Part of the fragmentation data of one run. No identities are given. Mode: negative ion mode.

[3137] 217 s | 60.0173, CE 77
60.0173 100

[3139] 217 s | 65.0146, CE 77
49.9349 2
65.0147 100

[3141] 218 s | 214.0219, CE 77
49.4636 83
51.5660 100
54.0834 76
110.6410 90
118.2700 81
151.5272 72

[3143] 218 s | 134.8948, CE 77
65.8845 5
79.9258 5
99.9256 10
134.8945 100

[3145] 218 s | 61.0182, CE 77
61.0181 100

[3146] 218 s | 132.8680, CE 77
51.0477 2
65.0147 4
101.1377 2
132.8681 100

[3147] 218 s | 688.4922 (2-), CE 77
196.0385 2
253.1825 3
253.2173 100
255.2327 43
281.2486 4
452.2755 3
688.4922 3

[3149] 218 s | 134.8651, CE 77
70.0408 1
99.9261 4
134.8657 100

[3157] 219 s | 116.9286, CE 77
52.0178 3
99.9260 32
100.0248 3
116.9287 100

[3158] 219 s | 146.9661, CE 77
57.9758 7
61.9884 100
71.0501 9

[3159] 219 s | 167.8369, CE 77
43.1252 10
46.3821 12
57.4230 10
62.6479 9
63.2843 10
68.4843 11
69.0998 10
85.3198 10
132.8683 100
136.3230 9
167.8371 16

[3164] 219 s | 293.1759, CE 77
71.0139 6
192.1161 5
220.1471 58
221.1550 100
221.1825 5
236.1057 63
236.1340 5
274.8833 6
293.1787 3

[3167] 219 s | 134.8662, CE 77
51.9706 1
87.9799 2
99.9259 3
134.8656 100

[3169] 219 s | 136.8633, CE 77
59.0137 5
99.9258 7
136.8630 100

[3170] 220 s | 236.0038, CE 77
61.9885 10
65.9263 8
108.0211 10
136.0384 8
151.0266 100
153.0435 7
192.1159 12

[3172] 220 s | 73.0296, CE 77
42.8630 1
73.0296 100

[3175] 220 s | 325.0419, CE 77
79.9572 4
108.0206 6
144.9682 3
151.0263 100

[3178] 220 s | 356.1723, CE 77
72.4049 100
90.1036 78
153.4778 80
180.9612 84
212.6166 84
258.3659 75
281.3685 94

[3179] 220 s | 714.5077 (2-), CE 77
174.2743 3
227.1554 3
253.2176 100
255.2316 4
279.2313 3
280.2005 3
281.2488 54
282.2504 3
721.1835 4
767.0198 4
1049.3425 4
1126.6259 3

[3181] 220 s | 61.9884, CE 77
45.9936 7
61.9885 100

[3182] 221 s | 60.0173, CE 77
60.0173 100

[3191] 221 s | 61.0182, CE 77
61.0182 100

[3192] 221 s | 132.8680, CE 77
43.0926 1
43.8762 2
65.0146 3
66.4406 2
86.8760 2
132.8681 100

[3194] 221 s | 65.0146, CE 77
64.0067 1
65.0146 100

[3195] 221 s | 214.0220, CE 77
68.1514 77
98.6254 91
109.5738 88
184.9491 100

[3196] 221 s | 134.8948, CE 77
99.9262 13
134.8945 100

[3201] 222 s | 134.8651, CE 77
44.9588 1
99.9261 3
134.8657 100

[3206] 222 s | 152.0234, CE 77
41.9986 80
43.0020 11
65.9985 13
67.0019 9
108.0208 30
109.0246 100
125.0347 10

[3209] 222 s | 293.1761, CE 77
55.0682 3
55.0726 3
71.0141 5
129.1044 4
148.0531 3
177.0921 3
192.1160 8
193.1609 5
220.1470 52
221.1548 100
236.1060 70
274.8804 6

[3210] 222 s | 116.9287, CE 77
43.6392 3
59.4951 3
68.0132 2
69.7305 3
99.9259 33
116.9287 100

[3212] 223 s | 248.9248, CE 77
108.0206 12
137.0263 11
151.0265 100
248.9261 18

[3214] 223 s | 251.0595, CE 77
109.9345 56
114.9322 13
150.0187 69
151.0263 100
232.9408 46

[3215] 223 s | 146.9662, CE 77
45.0861 8
60.7506 8
61.9884 100
71.0504 21
72.3257 8
117.3200 9

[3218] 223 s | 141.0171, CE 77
59.0139 100

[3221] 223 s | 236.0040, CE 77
52.9840 7
59.0140 12
61.9886 9
151.0263 100

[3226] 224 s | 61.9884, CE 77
45.9935 7
61.9885 100

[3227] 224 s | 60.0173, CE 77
60.0173 100

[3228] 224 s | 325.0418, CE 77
79.9575 3
108.0208 4
151.0264 100
183.0118 3

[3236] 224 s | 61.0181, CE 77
56.9023 1
61.0181 100

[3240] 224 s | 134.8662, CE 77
44.9104 2
99.9259 6
134.8657 100

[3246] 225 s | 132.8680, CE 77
60.9197 2
65.0146 6
69.9285 2
125.9455 2
132.8681 100

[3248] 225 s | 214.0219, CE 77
50.7344 96
54.1571 79
62.0964 82
62.4947 100
66.8463 94
119.8576 94
125.5801 88
143.2019 88

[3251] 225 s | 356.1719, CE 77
75.8485 81
81.6689 86
179.0977 85
189.1285 85
314.1098 100

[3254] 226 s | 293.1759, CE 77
71.0141 7
96.9608 3
129.1036 4
136.0887 3
192.1166 7
193.1597 4
220.1474 54
221.1549 100
236.1055 61
274.8801 4

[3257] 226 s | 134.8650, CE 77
52.6205 2
92.4095 2
99.9260 5
134.8656 100

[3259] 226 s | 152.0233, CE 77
41.9986 77
65.9987 9
108.0207 33
109.0244 100

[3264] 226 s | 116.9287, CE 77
59.0139 5
69.0942 3
97.0471 3
99.9259 30
116.9287 100

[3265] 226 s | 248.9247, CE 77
58.4579 12
151.0265 100
180.0499 9
248.9247 22

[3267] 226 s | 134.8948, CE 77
49.9485 4
99.9258 16
134.8946 100

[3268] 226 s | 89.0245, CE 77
43.0190 63
46.0517 22
54.0630 18
89.0243 100

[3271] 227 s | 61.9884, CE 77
45.9935 7
61.9885 100

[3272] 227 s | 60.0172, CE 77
60.0173 100

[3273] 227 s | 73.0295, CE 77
40.3927 2
73.0296 100

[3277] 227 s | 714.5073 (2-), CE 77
208.0284 4
229.6258 4
253.1830 5
253.2173 100
281.2487 66
624.0246 4
910.2351 5
1148.2211 4

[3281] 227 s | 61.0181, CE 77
41.9771 1
61.0182 100

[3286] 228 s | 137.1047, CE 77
136.8631 100
136.8917 55
137.0226 7
137.1046 69

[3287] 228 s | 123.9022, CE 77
41.0146 32
41.9986 7
82.0298 9
82.0414 26
123.9022 100

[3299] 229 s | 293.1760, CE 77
53.9268 3
71.0141 4
96.9603 4
192.1157 4
193.1604 4
216.1694 3
220.1468 51
221.1549 100
236.1055 58
293.1801 5

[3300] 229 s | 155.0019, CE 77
46.0280 88
49.5004 99
111.3274 100
142.6839 94

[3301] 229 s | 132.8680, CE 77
49.2053 2
54.5268 2
56.6874 2
65.0144 3
82.7803 2
104.3665 2
132.8681 100

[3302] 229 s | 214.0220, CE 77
49.7188 85
78.4063 90
94.3340 83
109.9010 100
146.2277 82
162.1843 79

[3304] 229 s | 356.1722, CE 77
53.7030 85
56.3592 91
72.3978 92
79.0147 84
94.0948 89
96.6686 94
98.2712 74
104.4906 75
271.8499 100

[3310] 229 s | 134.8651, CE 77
81.0650 2
99.9261 6
100.1223 2
134.8656 100

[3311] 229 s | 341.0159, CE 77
71.2373 6
98.6772 6
108.0209 7
151.0262 100
152.2742 7

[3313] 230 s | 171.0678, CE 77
67.9131 100

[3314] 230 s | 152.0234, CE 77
41.9986 78
43.0019 21
65.9987 12
67.0023 13
108.0208 42
109.0244 100

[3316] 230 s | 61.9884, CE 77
45.9935 6
61.9885 100

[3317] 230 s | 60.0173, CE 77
60.0173 100

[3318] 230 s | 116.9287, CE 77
56.2993 4
59.0138 4
59.6843 3
66.7288 3
95.8341 3
99.9259 33
116.9288 100

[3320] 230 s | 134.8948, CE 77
41.9541 4
99.9263 15
112.0086 5
134.8946 100

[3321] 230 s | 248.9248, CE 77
82.9563 11
92.0451 10
103.0830 10
108.0211 11
137.8289 12
151.0260 100
205.9196 14
248.9245 15

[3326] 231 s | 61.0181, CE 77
61.0182 100

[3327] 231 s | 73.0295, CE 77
65.6412 2
73.0296 100

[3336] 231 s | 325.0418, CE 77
51.0101 3
65.9986 4
79.9575 2
108.0205 7
114.0778 2
147.1213 2
151.0264 100
183.0127 4
219.0282 2

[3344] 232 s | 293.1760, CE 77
57.0509 3
71.0140 6
96.9605 3
192.1166 9
193.1575 3
220.1471 54
221.1548 100
236.1053 62
268.8736 3
274.8806 4
286.1066 3

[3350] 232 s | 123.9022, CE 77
41.0146 33
82.0299 13
82.0412 20
123.9023 100

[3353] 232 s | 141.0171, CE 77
59.0139 100

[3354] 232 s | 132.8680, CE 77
44.3770 2
45.5907 1
54.9020 2
88.3635 2
88.6951 2
132.8681 100

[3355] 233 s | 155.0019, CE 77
41.0558 74
41.8772 100
54.1811 84
129.7593 82

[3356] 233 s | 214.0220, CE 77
52.1640 94
63.7559 92
64.8035 95
180.5996 100

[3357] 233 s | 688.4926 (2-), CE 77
196.0381 3
253.1836 2
253.2174 100
254.2221 2
255.2327 44
281.2490 5
430.6231 2
452.2776 3

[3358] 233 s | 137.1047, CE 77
73.0553 6
83.0651 6
87.8698 6
99.9264 7
107.9767 6
137.1048 100

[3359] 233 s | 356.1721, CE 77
56.8696 78
82.6991 70
241.5923 100

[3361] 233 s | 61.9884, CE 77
45.9935 7
61.9885 100

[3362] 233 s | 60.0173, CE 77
59.9855 1
60.0173 100

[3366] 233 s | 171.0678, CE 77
170.8344 32
171.0685 45
171.1397 100

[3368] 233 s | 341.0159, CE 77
52.1776 13
77.8239 12
90.3435 14
90.7051 12
94.5293 15
150.7361 13
151.0266 100
158.8849 14
159.8440 15

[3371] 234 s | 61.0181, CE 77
49.8981 1
53.0138 1
61.0182 100

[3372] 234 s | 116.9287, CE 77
45.0110 2
59.0139 8
71.0501 3
99.9259 35
116.9287 100

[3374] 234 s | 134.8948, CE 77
57.2495 5
63.1220 4
66.1026 4
85.7945 5
93.5895 4
99.9259 15
134.8947 100

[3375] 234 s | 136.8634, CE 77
93.0342 4
122.9501 4
136.8631 100

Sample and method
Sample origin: Escherichia coli
MS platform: Thermo Orbitrap Exploris 240
Material: bacterial cell pellet
Time: 0 h
Dose: 4x MIC
Strain: clinical isolate
Title: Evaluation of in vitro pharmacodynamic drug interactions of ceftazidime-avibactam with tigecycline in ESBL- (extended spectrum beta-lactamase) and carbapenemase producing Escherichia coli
